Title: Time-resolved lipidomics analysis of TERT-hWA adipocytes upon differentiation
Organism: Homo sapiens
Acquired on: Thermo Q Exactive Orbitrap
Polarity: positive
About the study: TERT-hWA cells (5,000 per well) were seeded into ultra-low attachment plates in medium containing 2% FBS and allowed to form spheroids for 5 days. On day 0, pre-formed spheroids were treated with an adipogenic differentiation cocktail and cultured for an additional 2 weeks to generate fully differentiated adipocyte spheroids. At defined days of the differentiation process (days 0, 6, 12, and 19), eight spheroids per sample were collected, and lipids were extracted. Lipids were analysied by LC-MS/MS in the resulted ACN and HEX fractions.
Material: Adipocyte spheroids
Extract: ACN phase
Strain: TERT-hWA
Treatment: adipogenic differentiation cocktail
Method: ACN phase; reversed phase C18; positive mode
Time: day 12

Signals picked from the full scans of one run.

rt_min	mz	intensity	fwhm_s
33.92	388.234	1.1e4	79
33.92	380.265	1.0e4	55
33.92	356.849	9.5e3	41
33.92	504.746	9.2e3	35
33.92	324.203	8.8e3	19
33.92	424.364	8.7e3	11
33.92	334.260	8.4e3	30
33.97	726.631	1.1e4	71
33.97	453.801	1.1e4	52
33.97	408.851	8.7e3	14
33.97	372.239	8.1e3	41
33.97	294.207	7.6e3	25
34.01	433.820	1.3e4	85
34.01	385.813	1.1e4	60
34.01	364.862	8.5e3	25
34.06	342.963	1.1e4	68
34.06	274.238	1.0e4	41
34.06	526.766	1.0e4	27
34.06	409.849	1.0e4	16
34.06	455.803	9.8e3	30
34.06	776.749	8.3e3	16
34.11	370.819	1.1e4	57
34.11	491.310	8.8e3	44
34.11	351.855	8.5e3	19
34.11	712.761	8.4e3	19
34.15	646.730	1.2e4	87
34.15	578.690	9.4e3	76
34.20	352.249	9.1e3	24
34.24	360.906	1.0e4	74
34.24	428.797	9.2e3	22
34.29	446.766	1.3e4	71
34.29	550.787	1.2e4	82
34.29	610.186	9.7e3	22
34.29	260.002	9.2e3	74
34.29	357.914	8.7e3	16
34.33	362.254	9.4e3	16
34.33	386.254	7.7e3	55
34.42	600.672	1.1e4	74
34.42	452.845	9.8e3	38
34.42	692.777	9.7e3	19
34.47	328.285	1.1e4	98
34.47	282.192	1.1e4	27
34.56	364.862	9.6e3	24
34.56	387.156	8.4e3	14
34.60	379.253	1.1e4	30
34.60	464.287	1.0e4	52
34.70	325.897	1.0e4	46
34.70	307.247	9.1e3	14
34.74	271.191	9.1e3	46
